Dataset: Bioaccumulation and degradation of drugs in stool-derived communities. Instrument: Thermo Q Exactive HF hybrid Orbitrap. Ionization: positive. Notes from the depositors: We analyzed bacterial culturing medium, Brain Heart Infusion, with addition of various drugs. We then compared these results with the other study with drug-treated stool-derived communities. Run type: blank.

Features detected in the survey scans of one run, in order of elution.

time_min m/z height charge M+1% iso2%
0.41 504.281 8.8e5 - - -
0.41 357.227 8.7e5 - - -
0.41 355.175 8.6e5 - - -
0.41 476.249 7.8e5 - - -
0.41 339.180 7.6e5 - - -
0.41 264.144 7.5e5 - - -
0.42 522.291 8.9e5 - - -
0.42 185.081 8.9e5 - - -
0.42 303.180 8.9e5 - - -
0.42 480.281 8.6e5 - - -
0.42 424.218 8.4e5 - - -
0.42 468.281 8.1e5 - - -
0.42 309.169 8.0e5 - - -
0.42 338.181 7.8e5 - - -
0.42 448.291 7.4e5 - - -
0.42 265.143 6.5e5 - - -
0.43 275.149 8.0e5 - - -
0.43 317.159 7.7e5 - - -
0.43 217.107 7.3e5 - - -
0.43 128.951 6.7e5 - - -
0.43 375.201 6.5e5 - - -
0.45 100.933 3.1e5 - - -
0.45 177.980 4.1e5 - - -
0.45 345.131 3.5e5 - - -
0.45 295.115 2.9e5 - - -
0.45 353.157 2.2e5 - - -
0.45 323.147 1.9e5 - - -
0.45 208.181 1.7e5 - - -
0.45 369.189 1.7e5 - - -
0.46 147.113 6.0e5 - - -
0.46 199.975 4.7e5 - - -
0.46 199.000 3.4e5 - - -
0.46 167.154 3.0e5 - - -
0.46 244.027 2.8e5 - - -
0.46 173.001 2.4e5 - - -
0.46 385.245 1.8e5 - - -
0.47 226.017 7.7e5 - - -
0.47 267.043 7.5e5 - - -
0.47 371.946 7.1e5 - - -
0.47 318.887 5.8e5 - - -
0.47 175.119 4.2e5 - - -
0.47 105.954 4.0e5 - - -
0.47 64.016 3.2e5 - - -
0.47 147.984 4.4e5 - - -
0.47 268.027 2.9e5 - - -
0.47 184.989 2.6e5 - - -
0.47 161.970 2.4e5 - - -
0.47 399.199 2.1e5 - - -
0.47 237.032 2.0e5 - - -
0.48 75.100 2.3e5 - - -
0.48 357.131 2.2e5 - - -
0.48 297.131 2.1e5 - - -
0.48 348.165 1.7e5 - - -
0.48 72.045 1.4e5 - - -
0.49 121.966 3.9e5 - - -
0.49 300.920 2.3e5 - - -
0.49 183.149 2.2e5 - - -
0.49 144.988 1.9e5 - - -
0.49 241.107 1.8e5 - - -
0.49 452.286 1.6e5 - - -
0.49 251.047 1.6e5 - - -
0.49 538.538 1.4e5 - - -
0.49 144.950 1.3e5 - - -
0.49 357.931 3.9e5 - - -
0.49 212.001 3.7e5 - - -
0.49 209.946 3.7e5 - - -
0.49 99.014 2.8e5 - - -
0.51 77.999 2.9e5 - - -
0.51 107.518 2.6e5 - - -
0.51 398.094 2.0e5 - - -
0.51 90.507 1.8e5 - - -
0.51 381.189 1.0e5 - - -
0.52 142.991 6.0e5 - - -
0.52 99.014 4.9e5 - - -
0.52 109.522 3.2e5 - - -
0.52 182.942 3.0e5 - - -
0.52 202.996 2.7e5 - - -
0.52 130.967 2.5e5 - - -
0.52 227.092 2.5e5 - - -
0.52 196.048 2.4e5 - - -
0.52 120.026 2.3e5 - - -
0.52 314.850 1.7e5 - - -
0.52 224.988 1.2e5 - - -
0.52 271.094 1.2e5 - - -
0.52 312.053 2.9e5 - - -
0.52 172.133 1.9e5 - - -
0.52 318.908 1.3e5 - - -
0.52 472.275 1.2e5 - - -
0.53 188.979 4.9e5 - - -
0.53 311.110 1.3e5 - - -
0.53 158.972 1.2e5 - - -
0.53 182.293 1.1e5 - - -
0.54 360.930 8.2e5 - - -
0.54 182.993 6.4e5 - - -
0.54 172.006 5.7e5 - - -
0.54 212.037 4.3e5 - - -
0.54 123.092 3.5e5 - - -
0.54 183.001 2.7e5 - - -
0.54 292.139 2.6e5 - - -
0.54 239.011 2.6e5 - - -
0.54 429.952 2.5e5 - - -
0.54 205.017 2.4e5 - - -
0.54 236.149 2.4e5 - - -
0.54 501.882 2.2e5 - - -
0.54 284.022 2.1e5 - - -
0.54 143.981 2.1e5 - - -
0.54 681.483 1.8e5 - - -
0.54 253.180 1.5e5 - - -
0.54 144.989 1.5e5 - - -
0.54 190.978 1.4e5 - - -
0.54 98.962 1.4e5 - - -
0.54 258.110 1.2e5 - - -
0.54 171.065 1.2e5 - - -
0.54 141.928 1.1e5 - - -
0.54 179.064 1.1e5 - - -
0.54 112.018 7.6e5 - - -
0.54 185.989 5.1e5 - - -
0.54 325.048 5.0e5 - - -
0.54 99.513 3.4e5 - - -
0.54 116.082 2.9e5 - - -
0.54 239.149 2.5e5 - - -
0.54 401.957 2.4e5 - - -
0.54 182.998 2.3e5 - - -
0.54 197.985 2.3e5 - - -
0.54 111.056 2.0e5 - - -
0.54 233.138 1.9e5 - - -
0.54 111.985 1.9e5 - - -
0.54 182.969 1.9e5 - - -
0.54 253.143 1.8e5 - - -
0.54 336.165 1.7e5 - - -
0.54 155.993 1.7e5 - - -
0.54 239.164 1.5e5 - - -
0.54 114.965 1.4e5 - - -
0.54 141.952 1.4e5 - - -
0.54 198.191 1.1e5 - - -
0.55 190.119 7.7e5 - - -
0.55 152.995 2.5e5 - - -
0.55 259.139 1.9e5 - - -
0.55 182.962 1.6e5 - - -
0.55 82.228 1.2e5 - - -
0.56 433.819 4.4e5 - - -
0.56 341.924 4.0e5 - - -
0.56 170.985 2.7e5 - - -
0.56 185.983 2.4e5 - - -
0.56 212.101 2.4e5 - - -
0.56 366.798 1.9e5 - - -
0.56 163.991 1.3e5 - - -
0.56 184.540 1.3e5 - - -
0.56 182.976 5.6e5 - - -
0.56 355.876 4.8e5 - - -
0.56 333.192 3.6e5 - - -
0.56 151.097 3.3e5 - - -
0.56 300.202 2.6e5 - - -
0.56 170.118 2.2e5 - - -
0.56 123.965 1.8e5 - - -
0.56 344.228 1.6e5 - - -
0.56 229.107 1.5e5 - - -
0.56 189.123 1.3e5 - - -
0.56 295.152 1.2e5 - - -
0.56 214.031 1.1e5 - - -
0.57 220.976 2.6e5 - - -
0.57 306.902 2.1e5 - - -
0.57 96.962 1.7e5 - - -
0.57 222.016 1.5e5 - - -
0.57 199.108 1.2e5 - - -
0.57 188.128 1.1e5 - - -
0.58 221.968 2.6e5 - - -
0.58 125.082 2.4e5 - - -
0.58 95.974 2.0e5 - - -
0.58 185.165 1.6e5 - - -
0.58 304.892 1.5e5 - - -
0.58 159.031 1.3e5 - - -
0.58 361.820 1.1e5 - - -
0.58 202.975 1.0e5 - - -
0.58 231.170 8.7e4 - - -
0.59 157.035 7.1e5 - - -
0.59 98.072 2.7e5 - - -
0.59 175.983 2.4e5 - - -
0.59 61.011 2.3e5 - - -
0.59 324.876 2.2e5 - - -
0.59 182.022 2.1e5 - - -
0.59 120.048 2.0e5 - - -
0.59 128.514 1.7e5 - - -
0.59 309.895 1.6e5 - - -
0.59 196.957 5.6e5 - - -
0.59 97.515 4.4e5 - - -
0.59 365.903 4.2e5 - - -
0.59 80.021 4.1e5 - - -
0.59 217.977 3.6e5 - - -
0.59 398.095 2.5e5 - - -
0.59 63.998 1.9e5 - - -
0.59 409.820 1.9e5 - - -
0.59 134.956 1.7e5 - - -
0.59 77.039 1.6e5 - - -
0.59 133.061 1.5e5 - - -
0.59 184.181 1.4e5 - - -
0.59 203.091 1.2e5 - - -
0.59 218.976 1.2e5 - - -
0.59 105.070 1.2e5 - - -
0.59 208.108 1.1e5 - - -
0.59 212.118 9.2e4 - - -
0.60 99.014 4.1e5 - - -
0.60 256.027 3.9e5 - - -
0.60 345.931 1.8e5 - - -
0.60 320.884 1.8e5 - - -
0.60 264.873 1.7e5 - - -
0.60 140.991 1.4e5 - - -
0.60 215.088 1.2e5 - - -
0.60 507.750 1.1e5 - - -
0.61 195.123 4.5e5 - - -
0.61 313.929 2.3e5 - - -
0.61 330.931 1.0e5 - - -
0.61 264.144 3.5e5 - - -
0.61 79.009 3.2e5 - - -
0.61 256.176 1.7e5 - - -
0.61 90.009 1.1e5 - - -
0.61 372.978 1.0e5 - - -
0.61 114.967 1.0e5 - - -
0.61 340.239 8.1e4 - - -
0.62 183.985 4.5e5 - - -
0.62 360.820 1.3e5 - - -
0.62 168.123 1.2e5 - - -
0.62 266.160 9.7e4 - - -
0.63 139.999 3.2e5 - - -
0.63 357.823 2.9e5 - - -
0.63 160.973 2.2e5 - - -
0.63 171.993 1.7e5 - - -
0.63 437.796 1.4e5 - - -
0.63 263.058 1.2e5 - - -
0.63 120.056 1.1e5 - - -
0.63 141.989 1.1e5 - - -
0.63 129.102 1.0e5 - - -
0.63 196.220 9.0e4 - - -
0.63 623.685 8.0e4 - - -
0.63 136.112 4.4e5 - - -
0.63 124.076 2.6e5 - - -
0.63 184.989 2.5e5 - - -
0.63 157.006 1.3e5 - - -
0.63 127.968 9.3e4 - - -
0.64 139.050 1.3e5 - - -
0.64 96.972 1.3e5 - - -
0.64 204.991 1.1e5 - - -
0.64 232.027 1.0e5 - - -
0.64 109.524 1.0e5 - - -
0.64 385.246 1.0e5 - - -
0.64 155.082 9.6e4 - - -
0.64 197.168 9.5e4 - - -
0.65 302.916 3.3e5 - - -
0.65 112.956 1.4e5 - - -
0.65 163.965 1.0e5 - - -
0.65 183.033 2.6e5 - - -
0.65 200.192 1.2e5 - - -
0.65 182.294 1.2e5 - - -
0.65 143.962 9.8e4 - - -
0.65 290.196 9.1e4 - - -
0.65 174.128 8.9e4 - - -
0.65 137.107 8.5e4 - - -
0.66 182.976 5.5e5 - - -
0.66 404.816 1.8e5 - - -
0.66 98.014 1.8e5 - - -
0.66 141.952 1.3e5 - - -
0.66 183.681 1.1e5 - - -
0.66 209.154 9.5e4 - - -
0.67 95.061 1.4e5 - - -
0.67 148.977 7.6e4 - - -
0.67 182.998 2.1e5 - - -
0.67 242.011 1.7e5 - - -
0.67 101.079 1.1e5 - - -
0.67 95.049 9.3e4 - - -
0.67 334.909 9.3e4 - - -
0.69 299.913 5.3e5 - - -
0.69 237.170 1.2e5 - - -
0.69 415.212 1.1e5 - - -
0.69 208.154 1.1e5 - - -
0.69 234.097 1.0e5 - - -
0.69 158.097 8.5e4 - - -
0.70 199.975 8.2e5 - - -
0.70 331.077 1.6e5 - - -
0.70 241.002 1.4e5 - - -
0.70 304.917 1.3e5 - - -
0.70 90.507 1.2e5 - - -
0.70 507.750 8.5e4 - - -
0.70 170.961 7.9e4 - - -
0.70 218.981 6.7e4 - - -
0.70 111.522 1.3e5 - - -
0.71 237.196 2.1e5 - - -
0.71 200.972 9.4e4 - - -
0.71 250.973 8.1e4 - - -
0.72 106.050 3.1e5 - - -
0.72 194.118 1.6e5 - - -
0.72 214.033 1.1e5 - - -
0.72 98.971 8.0e4 - - -
0.72 331.915 2.4e5 - - -
0.72 155.994 1.4e5 - - -
0.72 273.053 9.4e4 - - -
0.73 396.903 1.6e5 - - -
0.73 230.248 7.7e4 - - -
0.73 117.074 6.6e4 - - -
0.73 200.192 6.1e4 - - -
0.74 182.978 5.1e5 - - -
0.74 537.536 4.4e5 - - -
0.74 198.177 2.2e5 - - -
0.74 77.039 1.5e5 - - -
0.74 318.191 1.3e5 - - -
0.74 708.512 1.2e5 - - -
0.74 235.119 9.8e4 - - -
0.74 280.163 9.5e4 - - -
0.74 101.071 9.4e4 - - -
0.74 198.149 9.1e4 - - -
0.74 208.181 8.3e4 - - -
0.74 371.316 7.9e4 - - -
0.74 189.124 6.9e4 - - -
0.74 181.163 1.6e5 - - -
0.74 415.944 1.6e5 - - -
0.74 103.051 1.0e5 - - -
0.74 202.975 9.8e4 - - -
0.74 244.191 8.5e4 - - -
0.75 214.147 1.2e5 - - -
0.75 107.073 7.8e4 - - -
0.75 224.988 7.7e4 - - -
0.75 127.087 7.3e4 - - -
0.76 183.984 2.8e5 - - -
0.76 123.097 1.7e5 - - -
0.76 602.806 1.1e5 - - -
0.76 117.066 1.0e5 - - -
0.76 108.518 9.6e4 - - -
0.76 112.076 9.3e4 - - -
0.76 246.243 8.9e4 - - -
0.76 438.981 8.5e4 - - -
0.77 502.882 3.9e5 1 28 -
0.77 99.014 3.1e5 - - -
0.77 227.996 1.9e5 - - -
0.77 278.048 1.8e5 - - -
0.77 299.049 1.8e5 - - -
0.77 373.926 1.5e5 - - -
0.77 201.999 1.2e5 - - -
0.77 209.154 1.1e5 - - -
0.77 500.886 9.6e4 - - -
0.77 179.107 9.0e4 - - -
0.77 113.017 7.7e4 - - -
0.77 309.227 6.4e4 - - -
0.77 130.159 4.8e5 - - -
0.77 323.069 3.3e5 - - -
0.77 269.022 2.4e5 - - -
0.77 196.180 1.5e5 - - -
0.77 254.161 1.2e5 - - -
0.77 311.185 1.1e5 - - -
0.77 208.108 1.0e5 - - -
0.77 290.269 9.7e4 - - -
0.77 114.966 8.9e4 - - -
0.77 138.055 8.7e4 - - -
0.77 125.096 7.4e4 - - -
0.77 191.962 7.2e4 - - -
0.77 229.144 7.1e4 - - -
0.78 183.985 2.5e5 - - -
0.78 257.143 8.6e4 - - -
0.78 195.027 8.4e4 - - -
0.78 109.065 7.7e4 - - -
0.79 423.978 2.9e5 - - -
0.79 541.041 1.7e5 - - -
0.79 504.881 1.3e5 - - -
0.79 668.961 1.2e5 - - -
0.79 285.022 7.3e5 - - -
0.79 450.066 5.7e5 2 46 -
0.79 523.031 4.4e5 - - -
0.79 445.088 3.3e5 1 26 -
0.79 123.097 3.3e5 - - -
0.79 277.079 2.7e5 - - -
0.79 384.946 2.4e5 - - -
0.79 325.065 2.0e5 - - -
0.79 124.039 1.9e5 - - -
0.79 402.957 1.9e5 - - -
0.79 429.969 1.5e5 - - -
0.79 153.011 1.1e5 - - -
0.79 593.598 1.0e5 - - -
0.79 290.160 8.6e4 - - -
0.79 91.059 8.1e4 - - -
0.79 420.319 7.6e4 - - -
0.79 146.060 6.2e4 - - -
0.80 298.053 7.3e5 1 14 -
0.80 661.115 5.2e5 1 35 -
0.80 326.048 4.8e5 - - -
0.80 339.080 3.6e5 - - -
0.80 421.110 1.8e5 - - -
0.80 661.616 1.4e5 - - -
0.80 206.190 1.3e5 - - -
0.80 702.141 1.2e5 - - -
0.80 279.080 1.2e5 - - -
0.80 171.138 9.3e4 - - -
0.80 320.063 8.8e4 - - -
0.80 139.112 8.4e4 - - -
0.80 157.134 8.0e4 - - -
0.80 144.066 7.6e4 - - -
0.80 215.139 7.5e4 - - -
0.80 102.109 7.3e4 - - -
0.80 183.009 6.9e4 - - -
0.80 132.074 6.7e4 - - -
0.81 242.011 3.9e5 - - -
0.81 564.057 3.0e5 - - -
0.81 464.132 2.8e5 - - -
